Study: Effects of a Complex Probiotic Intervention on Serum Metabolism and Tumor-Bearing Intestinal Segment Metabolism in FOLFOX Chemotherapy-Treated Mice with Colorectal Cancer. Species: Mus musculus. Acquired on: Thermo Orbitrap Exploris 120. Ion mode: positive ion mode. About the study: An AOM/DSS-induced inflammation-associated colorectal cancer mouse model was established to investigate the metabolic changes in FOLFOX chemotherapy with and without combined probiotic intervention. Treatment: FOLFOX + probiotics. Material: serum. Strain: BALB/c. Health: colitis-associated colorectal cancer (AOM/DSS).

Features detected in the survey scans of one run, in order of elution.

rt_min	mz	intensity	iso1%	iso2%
3.76	440.061	3.3e5	-	-
3.76	360.125	3.1e5	-	-
3.76	98.984	2.8e5	-	-
3.76	638.147	2.4e5	-	-
3.76	98.982	2.3e5	-	-
3.76	786.602	1.9e5	50	-
3.76	225.100	1.7e5	-	-
3.76	198.974	1.5e5	-	-
3.76	421.132	1.5e5	-	-
3.76	540.448	1.2e5	-	-
3.76	614.485	1.1e5	-	-
3.76	758.221	1.0e5	-	-
3.76	612.182	9.6e4	-	-
3.76	188.103	7.8e4	-	-
3.77	189.123	1.5e6	-	-
3.77	473.142	4.2e5	-	-
3.77	434.128	2.3e5	-	-
3.77	400.116	1.5e5	-	-
3.77	205.086	1.3e5	-	-
3.77	570.458	1.2e5	-	-
3.77	171.076	1.1e5	-	-
3.77	526.432	1.1e5	-	-
3.77	759.574	1.0e5	-	-
3.77	130.042	9.3e4	-	-
3.77	627.285	8.7e4	-	-
3.77	100.112	8.5e4	-	-
3.77	584.474	8.2e4	-	-
3.78	276.144	2.7e6	-	-
3.78	266.076	9.1e5	-	-
3.78	346.186	9.1e5	-	-
3.78	416.117	5.5e5	-	-
3.78	188.992	4.9e5	-	-
3.78	400.196	3.9e5	-	-
3.78	282.050	3.9e5	-	-
3.78	217.155	3.5e5	-	-
3.78	161.092	2.1e5	-	-
3.78	184.980	1.4e5	-	-
3.78	84.081	1.1e5	-	-
3.78	506.278	8.1e4	-	-
3.78	204.087	7.9e4	-	-
3.78	208.181	7.3e4	-	-
3.79	175.108	7.2e5	-	-
3.79	388.160	6.4e5	-	-
3.79	106.050	5.9e5	-	-
3.79	152.032	3.7e5	-	-
3.79	147.070	2.1e5	-	-
3.79	87.055	1.4e5	-	-
3.79	109.076	1.3e5	-	-
3.79	253.015	1.0e5	-	-
3.79	130.044	9.4e4	-	-
3.79	213.098	8.5e4	-	-
3.79	114.077	8.0e4	-	-
3.79	137.071	7.7e4	-	-
3.79	160.097	7.0e4	-	-
3.81	185.032	1.0e6	6	7
3.81	216.063	9.0e5	-	-
3.81	133.061	4.7e5	-	-
3.81	238.045	3.5e5	-	-
3.81	260.027	2.8e5	-	-
3.81	176.092	2.7e5	-	-
3.81	336.165	2.0e5	-	-
3.81	308.134	1.3e5	-	-
3.81	167.022	9.5e4	-	-
3.81	177.025	9.0e4	-	-
3.81	477.171	8.5e4	-	-
3.81	183.088	7.4e4	-	-
3.81	255.098	7.0e4	-	-
3.82	172.083	3.3e5	-	-
3.82	113.082	3.2e5	-	-
3.82	70.065	1.8e5	-	-
3.82	147.086	1.2e5	-	-
3.82	322.107	7.4e4	-	-
3.82	171.089	6.7e4	-	-
3.83	159.076	1.6e6	7	-
3.83	255.065	6.7e5	-	-
3.83	225.207	5.1e5	-	-
3.83	304.139	3.7e5	-	-
3.83	277.046	1.4e5	-	-
3.83	96.056	1.3e5	-	-
3.83	188.176	1.1e5	-	-
3.83	387.140	1.1e5	-	-
3.83	265.116	8.9e4	-	-
3.83	459.288	8.7e4	-	-
3.83	299.028	8.5e4	-	-
3.83	198.124	8.2e4	-	-
3.83	381.079	7.2e4	-	-
3.83	140.057	6.9e4	-	-
3.84	348.202	9.4e5	-	-
3.84	85.027	7.1e5	-	-
3.84	365.106	3.2e5	-	-
3.84	430.162	3.0e5	-	-
3.84	220.067	2.6e5	-	-
3.84	429.211	1.2e5	-	-
3.84	388.118	1.2e5	-	-
3.84	482.406	9.4e4	-	-
3.84	426.246	7.9e4	-	-
3.84	556.443	7.6e4	-	-
3.84	190.107	6.7e4	-	-
3.86	276.192	7.7e5	-	-
3.86	359.125	5.5e5	-	-
3.86	85.029	2.8e5	-	-
3.86	402.099	1.5e5	-	-
3.86	686.202	9.7e4	-	-
3.86	252.157	9.3e4	-	-
3.86	457.162	8.1e4	-	-
3.86	317.193	8.0e4	-	-
3.86	758.222	7.8e4	-	-
3.86	432.281	7.8e4	-	-
3.86	310.154	7.7e4	-	-
3.86	369.213	7.6e4	-	-
3.86	658.511	7.5e4	-	-
3.86	624.237	6.6e4	-	-
3.87	198.085	3.3e6	6	-
3.87	383.204	1.3e6	17	-
3.87	203.139	3.4e5	-	-
3.87	380.156	2.4e5	-	-
3.87	676.830	2.2e5	-	-
3.87	707.420	2.2e5	39	-
3.87	360.076	1.6e5	-	-
3.87	382.058	1.6e5	-	-
3.87	446.136	1.1e5	-	-
3.87	388.071	9.8e4	-	-
3.87	366.089	8.2e4	-	-
3.88	418.194	2.8e6	-	-
3.88	84.044	1.9e6	-	-
3.88	357.214	1.1e6	17	-
3.88	214.059	1.1e6	6	6
3.88	440.176	6.7e5	-	-
3.88	102.055	5.4e5	-	-
3.88	136.064	4.3e5	-	-
3.88	147.113	4.0e5	-	-
3.88	214.006	2.8e5	-	-
3.88	133.097	2.5e5	-	-
3.88	89.055	2.5e5	-	-
3.88	192.024	2.4e5	-	-
3.88	375.099	2.3e5	-	-
3.88	157.061	2.2e5	-	-
3.88	70.065	1.6e5	-	-
3.88	107.065	1.4e5	-	-
3.88	113.071	1.3e5	-	-
3.88	220.020	1.2e5	-	-
3.88	389.056	1.0e5	-	-
3.88	241.049	9.8e4	-	-
3.88	330.155	8.1e4	-	-
3.88	149.058	7.2e4	-	-
3.88	176.116	6.9e4	-	-
3.88	189.135	6.9e4	-	-
3.89	290.135	2.3e6	11	-
3.89	104.107	5.4e5	-	-
3.89	312.117	3.6e5	-	-
3.89	231.134	2.3e5	-	-
3.89	334.099	1.4e5	-	-
3.89	91.050	1.2e5	-	-
3.89	636.384	1.1e5	-	-
3.89	356.081	1.0e5	-	-
3.89	134.081	8.8e4	-	-
3.89	161.092	8.2e4	-	-
3.89	178.058	7.0e4	-	-
3.91	304.176	6.4e5	-	-
3.91	218.125	2.1e5	-	-
3.92	176.067	2.0e6	-	-
3.92	156.102	3.9e5	-	-
3.92	376.197	3.1e5	-	-
3.92	343.161	2.3e5	-	-
3.92	157.170	1.2e5	-	-
3.93	320.134	5.3e5	15	-
3.93	283.166	3.0e5	-	-
3.93	488.211	1.2e5	-	-
3.95	264.061	2.9e6	-	-
3.95	184.073	4.7e5	-	-
3.95	256.094	4.6e5	18	-
3.95	505.226	3.9e5	-	-
3.95	220.118	3.6e5	-	-
3.95	292.139	3.2e5	-	-
3.95	278.077	2.6e5	-	-
3.95	384.116	2.2e5	-	-
3.95	272.172	1.6e5	-	-
3.95	281.049	1.6e5	-	-
3.95	294.051	7.7e4	-	-
3.96	222.080	2.8e6	-	-
3.96	320.171	1.5e6	-	-
3.96	83.060	1.0e6	-	-
3.96	203.150	1.3e5	-	-
3.96	287.172	1.2e5	-	-
3.96	260.172	1.2e5	-	-
3.97	162.076	4.8e5	-	-
3.97	219.098	4.4e5	9	-
3.97	344.134	1.9e5	-	-
3.99	468.294	3.4e5	25	-
3.99	663.325	6.9e4	-	-
4.00	338.145	4.8e5	14	-
4.00	263.112	1.9e5	-	-
4.00	121.069	1.7e5	-	-
4.00	197.140	1.3e5	-	-
4.00	708.358	1.0e5	-	-
4.00	178.009	9.4e4	-	-
4.00	212.103	9.0e4	-	-
4.00	227.103	8.5e4	-	-
4.01	350.181	2.9e6	16	-
4.01	213.123	6.5e5	12	-
